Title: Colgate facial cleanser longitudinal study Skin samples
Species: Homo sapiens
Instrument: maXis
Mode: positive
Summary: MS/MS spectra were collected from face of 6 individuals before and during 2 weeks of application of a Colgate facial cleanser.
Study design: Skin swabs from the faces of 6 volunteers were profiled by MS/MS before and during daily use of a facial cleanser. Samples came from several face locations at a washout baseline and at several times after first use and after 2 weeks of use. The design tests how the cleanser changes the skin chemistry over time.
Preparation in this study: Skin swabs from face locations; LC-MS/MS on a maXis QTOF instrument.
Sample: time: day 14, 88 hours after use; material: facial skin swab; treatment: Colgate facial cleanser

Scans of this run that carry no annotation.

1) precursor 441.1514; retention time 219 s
ms2 = [(140.066,66),(174.088,79),(175.117,87),(221.092,77),(238.144,70),(256.987,74),(266.102,62),(276.100,70),(299.149,81),(358.139,60),(387.254,68),(403.088,54),(403.144,100),(405.183,50),(405.279,54),(439.211,69),(439.239,61),(439.280,80)]

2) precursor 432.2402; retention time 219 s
ms2 = [(96.053,21),(131.045,19),(179.086,20),(191.059,19),(221.149,30),(233.125,24),(246.161,20),(271.138,18),(293.210,100),(310.238,24),(353.231,31),(377.224,19),(389.267,19),(395.203,42),(399.183,17),(403.132,21),(413.257,26),(432.235,34)]

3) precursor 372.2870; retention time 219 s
ms2 = [(160.133,76),(170.068,21),(175.072,22),(185.168,100),(187.139,24),(190.092,22),(199.193,21),(209.113,25),(213.068,23),(213.163,96),(241.176,21),(255.122,23),(259.201,70),(281.188,31),(311.193,21),(335.191,24),(357.208,20),(372.289,66)]

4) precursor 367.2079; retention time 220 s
ms2 = [(125.093,22),(168.140,19),(183.068,19),(183.103,46),(205.121,19),(219.121,19),(223.094,21),(233.075,18),(247.136,18),(267.153,18),(271.181,23),(301.186,21),(319.159,18),(350.214,22),(352.177,21),(365.136,84),(365.190,100),(367.207,91)]

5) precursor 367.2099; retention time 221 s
ms2 = [(126.103,57),(157.094,44),(165.119,48),(177.128,40),(181.130,66),(183.103,69),(223.126,45),(229.079,38),(249.108,100),(263.156,40),(313.140,53),(329.234,47),(331.208,40),(349.197,87),(350.250,53),(365.143,39),(365.198,71),(365.233,73)]

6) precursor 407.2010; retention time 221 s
ms2 = [(104.070,26),(153.055,25),(195.142,20),(207.073,23),(226.062,22),(247.178,19),(251.126,100),(255.106,21),(261.138,19),(280.124,19),(309.711,25),(323.078,26),(360.155,20),(369.248,21),(389.255,19),(405.177,18),(405.236,41),(407.206,94)]

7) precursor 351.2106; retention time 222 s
ms2 = [(123.077,37),(133.083,34),(157.100,45),(179.049,49),(181.128,43),(191.150,35),(203.140,38),(207.019,29),(213.022,38),(230.126,30),(235.063,34),(263.166,30),(274.156,52),(317.218,66),(327.170,32),(332.210,41),(333.213,32),(349.199,100)]

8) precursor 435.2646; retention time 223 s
ms2 = [(136.073,33),(141.122,23),(160.135,15),(192.076,23),(229.089,19),(233.151,15),(235.092,23),(249.154,21),(255.163,19),(277.150,14),(349.079,19),(349.228,16),(373.261,18),(374.243,14),(432.231,16),(433.191,20),(433.262,43),(435.261,100)]

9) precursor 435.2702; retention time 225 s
ms2 = [(171.041,10),(209.090,11),(211.147,23),(219.147,12),(233.083,13),(233.113,15),(235.097,15),(255.064,11),(257.103,10),(265.104,10),(266.111,11),(283.095,13),(301.183,15),(327.131,11),(419.300,12),(433.181,12),(433.222,19),(435.272,100)]

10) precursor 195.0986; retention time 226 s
ms2 = [(111.078,27),(154.957,20),(171.043,40),(171.958,28),(195.096,100)]

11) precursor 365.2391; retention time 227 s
ms2 = [(128.116,9),(156.084,7),(164.083,8),(167.069,6),(181.048,6),(192.109,7),(195.103,8),(201.125,9),(209.139,5),(249.142,6),(299.061,5),(304.673,7),(305.209,100),(306.210,24),(309.153,7),(332.173,5),(347.225,6),(365.238,27)]

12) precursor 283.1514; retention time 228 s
ms2 = [(93.067,9),(95.088,12),(103.078,10),(111.111,8),(161.104,11),(163.145,8),(212.065,9),(225.219,14),(226.188,8),(238.060,8),(243.240,13),(254.094,10),(257.209,9),(262.250,10),(263.227,8),(265.329,8),(267.152,11),(283.149,100)]

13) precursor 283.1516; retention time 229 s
ms2 = [(95.088,12),(103.075,14),(119.086,18),(129.090,16),(151.101,13),(180.151,13),(193.152,15),(205.192,14),(211.041,10),(240.075,10),(243.231,25),(252.197,12),(261.238,10),(265.248,12),(274.094,12),(281.140,9),(281.179,10),(283.151,100)]

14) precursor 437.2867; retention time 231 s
ms2 = [(87.042,8),(178.113,8),(180.085,12),(203.062,9),(209.084,9),(228.165,11),(233.115,10),(245.138,7),(265.179,7),(268.107,8),(276.088,12),(343.177,7),(419.272,10),(420.287,10),(428.238,8),(435.224,16),(435.287,9),(437.288,100)]

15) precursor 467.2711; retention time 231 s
ms2 = [(157.096,15),(166.063,13),(184.072,13),(223.126,14),(225.117,14),(233.165,22),(251.131,21),(269.079,21),(271.203,18),(277.134,14),(289.167,13),(293.108,14),(331.145,17),(409.086,15),(433.247,19),(465.245,49),(465.280,14),(467.278,100)]

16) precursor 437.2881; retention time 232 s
ms2 = [(123.116,6),(153.058,7),(166.084,7),(171.064,8),(177.131,7),(183.062,9),(221.153,7),(225.107,9),(234.087,6),(279.125,8),(297.158,6),(328.234,7),(350.172,6),(419.292,9),(421.306,6),(435.187,7),(435.266,38),(437.285,100)]

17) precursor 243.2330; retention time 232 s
ms2 = [(83.085,27),(99.050,24),(99.080,15),(123.105,20),(243.234,100)]

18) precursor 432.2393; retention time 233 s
ms2 = [(135.081,10),(149.057,10),(172.041,9),(223.173,11),(240.108,18),(258.115,10),(275.201,15),(293.209,18),(300.122,9),(309.108,8),(319.015,10),(323.312,9),(327.161,10),(328.170,9),(357.157,12),(377.291,12),(414.236,32),(432.238,100)]

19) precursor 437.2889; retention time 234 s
ms2 = [(127.073,11),(151.075,10),(180.067,8),(185.095,8),(209.080,9),(225.078,11),(227.086,9),(233.080,8),(275.150,8),(277.170,8),(279.154,9),(334.195,8),(371.866,10),(417.253,8),(419.262,9),(425.208,8),(435.268,20),(437.285,100)]

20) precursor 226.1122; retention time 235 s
ms2 = [(81.068,43),(101.095,72),(109.102,100),(111.077,49),(185.091,35),(189.085,32),(207.100,45),(209.075,61),(209.152,36)]

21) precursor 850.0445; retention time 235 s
ms2 = [(133.096,8),(167.064,6),(173.061,6),(207.071,16),(251.960,7),(315.190,7),(331.112,19),(411.935,9),(429.281,6),(455.275,6),(485.326,6),(563.969,16),(675.996,15),(676.995,8),(808.005,100),(809.011,25),(810.020,9),(850.054,31)]

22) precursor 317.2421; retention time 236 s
ms2 = [(102.089,6),(110.067,8),(111.975,8),(127.073,9),(198.185,100),(212.173,8),(219.137,8),(243.226,6),(254.175,4),(265.170,8),(271.044,11),(272.180,6),(278.058,6),(291.042,8),(298.200,11),(300.255,11),(317.246,59)]

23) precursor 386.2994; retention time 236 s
ms2 = [(137.068,25),(158.090,30),(160.132,55),(181.053,38),(188.130,37),(189.112,30),(199.186,38),(202.058,25),(203.129,25),(227.173,100),(229.102,35),(261.095,40),(274.181,31),(281.174,26),(284.258,66),(351.245,27),(359.140,25),(369.123,25)]

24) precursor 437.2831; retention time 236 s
ms2 = [(125.098,18),(133.062,13),(181.050,12),(194.122,12),(209.080,32),(217.137,8),(227.081,17),(237.149,19),(251.123,10),(260.168,12),(278.177,10),(338.237,9),(393.224,10),(393.253,13),(419.303,10),(434.329,10),(435.267,55),(437.286,100)]

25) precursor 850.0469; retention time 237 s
ms2 = [(149.061,7),(207.058,10),(304.924,8),(319.939,8),(320.922,10),(331.110,9),(350.975,9),(383.947,7),(447.247,9),(451.967,7),(479.311,7),(523.954,9),(564.975,9),(655.966,9),(675.987,17),(808.004,100),(809.007,23),(850.054,50)]

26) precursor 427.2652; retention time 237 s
ms2 = [(107.084,5),(143.103,4),(149.129,6),(161.093,4),(168.107,5),(188.084,5),(208.159,4),(217.078,5),(227.127,4),(246.128,6),(269.189,6),(297.991,4),(301.236,5),(303.189,5),(366.277,4),(409.127,4),(425.251,10),(427.267,100)]

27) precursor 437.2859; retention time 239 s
ms2 = [(105.068,7),(121.067,8),(125.060,6),(139.046,6),(153.092,7),(171.067,6),(186.050,8),(208.073,8),(209.083,13),(231.137,6),(256.074,6),(256.107,6),(361.166,6),(379.230,6),(420.271,6),(421.261,6),(435.267,13),(437.285,100)]

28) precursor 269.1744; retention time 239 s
ms2 = [(92.128,7),(111.115,20),(145.103,24),(161.016,29),(165.168,20),(167.076,28),(179.137,13),(191.179,25),(193.189,19),(211.197,16),(212.208,6),(227.158,18),(228.238,18),(229.220,100),(233.223,16),(234.196,13),(238.224,23),(260.232,24)]

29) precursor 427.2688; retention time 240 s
ms2 = [(85.066,11),(105.065,9),(163.085,13),(176.104,8),(181.131,7),(233.176,7),(235.094,6),(265.132,10),(271.163,7),(298.123,10),(371.189,6),(392.246,8),(394.240,7),(409.254,6),(409.289,6),(425.242,11),(425.288,9),(427.264,100)]

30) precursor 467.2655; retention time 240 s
ms2 = [(119.053,11),(135.083,7),(151.071,6),(157.083,8),(193.083,7),(203.126,6),(222.129,8),(233.115,11),(251.125,31),(275.122,7),(293.132,15),(351.175,7),(354.163,6),(405.175,7),(449.265,17),(450.274,18),(465.253,20),(467.268,100)]

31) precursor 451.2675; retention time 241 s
ms2 = [(99.041,8),(125.093,12),(166.098,8),(261.166,10),(267.156,14),(267.176,8),(271.145,8),(335.174,9),(336.195,18),(357.052,9),(389.228,12),(389.267,10),(395.229,11),(406.258,10),(433.226,8),(433.262,9),(449.243,22),(451.267,100)]

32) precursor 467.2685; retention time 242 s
ms2 = [(99.051,8),(121.040,13),(159.089,7),(247.162,8),(251.124,16),(252.131,6),(291.163,6),(293.214,5),(325.154,7),(336.005,6),(391.205,5),(409.008,7),(449.271,9),(450.264,9),(465.206,6),(465.249,7),(465.284,13),(467.268,100)]

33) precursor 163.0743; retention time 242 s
ms2 = [(105.033,100),(123.041,78)]

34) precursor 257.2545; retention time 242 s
ms2 = [(144.132,3),(148.988,3),(153.124,4),(163.073,8),(164.079,3),(185.156,3),(212.201,45),(213.206,15),(215.198,5),(219.209,3),(231.090,2),(233.216,2),(238.219,3),(239.133,8),(239.204,4),(249.088,2),(257.257,100)]

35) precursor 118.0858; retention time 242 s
ms2 = [(118.086,100)]

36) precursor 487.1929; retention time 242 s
ms2 = [(111.079,14),(177.055,37),(184.115,20),(185.092,18),(220.939,13),(231.105,14),(241.051,11),(261.121,15),(271.151,11),(307.204,12),(309.168,12),(317.147,11),(325.151,100),(326.147,54),(393.138,20),(479.181,12),(484.360,26),(485.249,15)]

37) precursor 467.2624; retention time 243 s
ms2 = [(93.045,8),(121.103,11),(137.095,9),(172.155,10),(177.058,10),(225.115,11),(251.123,26),(255.136,9),(275.129,9),(279.119,9),(309.211,10),(394.241,8),(409.061,8),(445.065,9),(449.261,27),(450.260,9),(465.272,25),(467.266,100)]

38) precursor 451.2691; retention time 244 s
ms2 = [(111.077,23),(167.060,25),(209.084,29),(227.132,28),(228.131,34),(229.146,23),(233.193,25),(249.101,29),(267.116,27),(301.151,22),(309.170,32),(320.192,24),(335.190,49),(350.221,24),(393.218,100),(448.219,22),(449.215,27),(449.259,74)]

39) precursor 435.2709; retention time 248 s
ms2 = [(109.066,54),(156.073,57),(171.113,50),(175.080,76),(181.040,59),(189.097,58),(191.066,60),(204.081,51),(209.083,89),(229.076,46),(237.136,43),(261.189,49),(262.109,43),(319.156,49),(354.148,48),(416.259,46),(417.226,67),(433.253,100)]

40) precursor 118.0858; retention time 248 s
ms2 = [(98.948,16),(118.088,100)]

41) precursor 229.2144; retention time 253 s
ms2 = [(115.070,21),(131.104,17),(174.134,15),(192.055,17),(229.216,100)]

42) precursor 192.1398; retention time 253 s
ms2 = [(107.956,7),(131.048,17),(135.115,12),(161.064,4),(173.138,21),(192.137,100)]

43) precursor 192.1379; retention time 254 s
ms2 = [(91.060,4),(109.107,12),(120.049,8),(128.115,18),(161.058,14),(167.964,19),(175.143,11),(192.135,100)]

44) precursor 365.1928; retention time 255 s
ms2 = [(119.044,46),(158.965,27),(167.077,94),(177.088,30),(190.101,26),(258.129,35),(267.073,29),(307.194,25),(313.100,26),(324.171,29),(333.129,34),(341.171,31),(342.182,26),(347.181,26),(349.129,27),(363.183,34),(363.272,33),(365.191,100)]

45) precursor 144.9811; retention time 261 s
ms2 = [(100.078,13),(119.976,7),(121.966,94),(122.969,14),(144.984,100)]

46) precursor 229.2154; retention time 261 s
ms2 = [(95.084,12),(101.058,19),(145.121,16),(169.157,9),(171.141,23),(173.127,17),(173.152,14),(187.119,15),(229.214,100)]

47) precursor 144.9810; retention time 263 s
ms2 = [(121.966,47),(123.969,10),(144.979,100)]

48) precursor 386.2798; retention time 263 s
ms2 = [(109.075,20),(121.078,25),(136.085,21),(160.072,15),(163.022,15),(244.163,27),(255.119,18),(267.111,19),(275.163,18),(277.210,16),(292.227,22),(301.128,15),(318.226,17),(325.252,16),(342.098,20),(367.244,25),(371.208,16),(386.285,100)]

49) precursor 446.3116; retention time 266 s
ms2 = [(95.060,5),(110.071,13),(113.059,7),(118.094,5),(156.036,5),(156.076,100),(157.070,6),(157.083,4),(165.046,6),(210.152,5),(251.122,5),(276.201,5),(296.136,7),(299.170,5),(316.207,5),(427.224,4),(427.249,4),(444.289,6)]

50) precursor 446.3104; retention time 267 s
ms2 = [(110.071,17),(147.120,5),(156.076,100),(157.078,10),(170.036,6),(217.138,6),(249.109,7),(257.143,5),(266.177,6),(267.158,6),(271.165,7),(298.098,6),(300.153,6),(363.239,6),(375.222,5),(375.268,5),(401.139,9),(444.333,5)]

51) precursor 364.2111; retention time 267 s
ms2 = [(117.057,28),(131.000,33),(136.121,18),(161.100,22),(167.071,73),(191.104,23),(273.188,76),(279.197,24),(280.150,30),(286.115,30),(297.117,24),(303.248,21),(319.141,23),(334.133,31),(339.234,23),(346.258,25),(347.231,75),(364.214,100)]

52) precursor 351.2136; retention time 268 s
ms2 = [(84.080,21),(163.072,21),(163.111,13),(223.096,10),(235.212,16),(241.130,14),(253.148,10),(274.144,19),(283.162,12),(305.145,12),(315.196,11),(317.253,10),(323.125,16),(329.137,9),(349.154,13),(349.199,21),(349.291,16),(351.210,100)]

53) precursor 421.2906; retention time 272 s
ms2 = [(172.083,10),(199.003,10),(247.136,10),(258.055,8),(262.110,10),(272.196,12),(298.237,9),(377.197,8),(377.245,7),(378.203,8),(385.234,12),(386.276,8),(403.274,19),(413.208,7),(419.196,8),(419.251,23),(419.279,29),(421.296,100)]

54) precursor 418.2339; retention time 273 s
ms2 = [(109.104,7),(110.071,8),(135.113,5),(156.082,5),(159.115,7),(163.115,6),(177.102,6),(189.134,6),(246.189,4),(249.121,5),(259.217,7),(328.235,9),(361.228,5),(365.257,4),(370.256,5),(372.224,22),(399.289,4),(418.230,100)]

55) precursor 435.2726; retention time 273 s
ms2 = [(110.069,31),(122.109,69),(173.135,47),(181.049,96),(209.073,35),(223.049,37),(291.178,36),(355.134,38),(361.211,35),(375.228,48),(376.179,39),(385.165,33),(393.210,34),(399.224,32),(418.220,55),(418.261,41),(419.225,48),(433.253,100)]

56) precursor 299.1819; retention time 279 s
ms2 = [(91.052,2),(111.077,9),(139.109,7),(140.150,9),(167.139,6),(192.188,16),(222.982,8),(227.019,6),(236.128,5),(239.120,7),(250.934,7),(252.130,8),(257.248,34),(265.232,6),(282.197,4),(299.185,100)]

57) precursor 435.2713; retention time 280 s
ms2 = [(93.069,15),(126.054,11),(139.047,10),(143.090,13),(181.050,9),(213.023,10),(223.121,11),(245.137,20),(249.149,13),(309.163,9),(312.763,10),(318.165,12),(321.108,10),(361.174,12),(374.236,10),(385.252,13),(433.250,35),(435.269,100)]

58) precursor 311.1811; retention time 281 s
ms2 = [(111.116,8),(133.048,9),(159.084,6),(189.111,8),(190.116,4),(191.175,8),(209.131,6),(220.154,9),(232.209,7),(233.184,10),(239.176,6),(269.063,5),(294.139,8),(295.219,5),(298.106,7),(309.160,6),(309.196,7),(311.182,100)]

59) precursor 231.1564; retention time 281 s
ms2 = [(111.116,12),(167.955,12),(191.163,4),(203.137,6),(231.159,100)]

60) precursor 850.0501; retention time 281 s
ms2 = [(143.084,7),(167.069,14),(175.982,10),(203.143,7),(207.069,7),(235.071,9),(328.973,11),(339.248,7),(359.944,7),(431.950,8),(435.149,7),(655.976,15),(675.984,12),(676.970,7),(694.002,8),(807.997,100),(808.999,15),(850.051,31)]

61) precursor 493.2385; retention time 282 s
ms2 = [(97.066,25),(187.113,19),(205.088,29),(243.065,23),(249.107,51),(250.115,18),(267.122,21),(273.152,25),(277.148,18),(311.188,19),(375.202,20),(418.262,18),(452.168,19),(456.348,20),(476.269,18),(477.301,23),(491.261,22),(493.238,100)]

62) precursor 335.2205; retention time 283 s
ms2 = [(141.131,5),(160.128,7),(175.153,7),(191.099,7),(199.109,7),(220.990,6),(231.014,6),(256.169,10),(271.125,6),(279.234,4),(291.179,8),(311.081,5),(311.183,6),(317.192,5),(318.218,6),(319.179,7),(333.207,6),(335.217,100)]

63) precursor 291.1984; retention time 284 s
ms2 = [(101.052,4),(109.100,4),(151.120,5),(181.040,4),(209.117,5),(254.242,4),(255.240,4),(272.271,3),(273.188,100),(274.193,33),(291.195,30)]

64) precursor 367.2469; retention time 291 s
ms2 = [(149.129,6),(171.101,29),(217.186,9),(221.150,35),(233.189,9),(277.114,30),(287.273,28),(295.259,32),(306.242,22),(322.200,27),(349.241,32),(360.240,27),(362.816,13),(365.136,100),(365.175,32),(365.227,66)]

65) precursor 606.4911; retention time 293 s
ms2 = [(163.077,3),(211.100,3),(250.255,8),(280.264,20),(281.273,6),(298.274,11),(299.278,6),(316.284,100),(317.289,12),(323.244,3),(447.223,4),(603.388,5)]

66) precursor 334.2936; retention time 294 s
ms2 = [(106.004,28),(150.065,31),(160.062,23),(163.078,25),(167.072,24),(179.075,19),(184.073,34),(207.172,11),(213.124,27),(230.160,13),(250.252,43),(298.279,24),(299.195,13),(301.108,24),(316.293,44),(332.248,33),(332.273,20),(334.293,100)]

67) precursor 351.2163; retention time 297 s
ms2 = [(102.054,98),(133.094,83),(149.059,48),(169.058,92),(170.083,71),(195.170,78),(201.061,63),(223.166,78),(259.204,86),(287.088,48),(290.181,51),(293.137,57),(309.133,76),(324.168,100),(327.170,65),(335.211,38),(349.197,65),(349.250,48)]

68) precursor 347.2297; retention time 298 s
ms2 = [(92.056,15),(150.073,8),(175.099,10),(184.071,6),(226.227,7),(251.228,8),(267.173,8),(273.185,7),(306.122,7),(308.120,9),(310.310,15),(311.195,9),(312.229,7),(328.225,6),(328.290,6),(331.185,6),(345.240,5),(347.225,100)]

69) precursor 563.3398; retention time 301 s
ms2 = [(188.072,17),(191.071,13),(233.154,13),(249.137,14),(281.211,14),(321.938,13),(337.206,23),(348.221,16),(373.215,17),(420.247,13),(447.264,16),(504.196,14),(515.325,16),(522.240,13),(560.310,21),(561.283,17),(561.338,52),(563.348,100)]

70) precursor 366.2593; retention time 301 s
ms2 = [(110.071,21),(123.047,34),(123.114,21),(126.051,20),(156.076,62),(170.082,27),(170.115,19),(171.111,33),(230.138,40),(248.208,20),(275.193,24),(284.172,18),(315.181,18),(319.245,27),(321.157,20),(348.255,100),(349.259,21),(364.207,27)]

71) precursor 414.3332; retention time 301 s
ms2 = [(84.085,17),(101.055,16),(119.086,35),(129.100,20),(133.089,13),(155.084,25),(173.099,17),(188.133,21),(226.134,14),(228.132,15),(229.030,14),(249.162,13),(325.259,13),(327.123,18),(335.220,34),(353.277,14),(394.253,13),(414.330,100)]

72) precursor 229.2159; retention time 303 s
ms2 = [(120.086,100),(150.132,26),(155.105,55),(173.146,57),(193.162,76),(204.968,54),(211.167,65)]

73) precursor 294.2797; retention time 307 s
ms2 = [(93.057,22),(95.079,15),(99.078,14),(105.070,14),(123.121,18),(171.003,13),(205.126,19),(207.102,20),(209.188,12),(211.096,19),(221.071,15),(252.161,20),(266.216,17),(277.216,51),(278.221,27),(292.203,14),(292.223,14),(294.276,100)]

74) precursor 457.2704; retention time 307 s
ms2 = [(95.084,3),(107.082,6),(137.132,2),(139.053,10),(182.097,3),(195.072,5),(216.108,2),(226.219,2),(231.996,3),(247.132,2),(253.133,2),(274.274,4),(299.237,2),(313.216,2),(389.205,7),(401.213,4),(417.121,3),(457.270,100)]
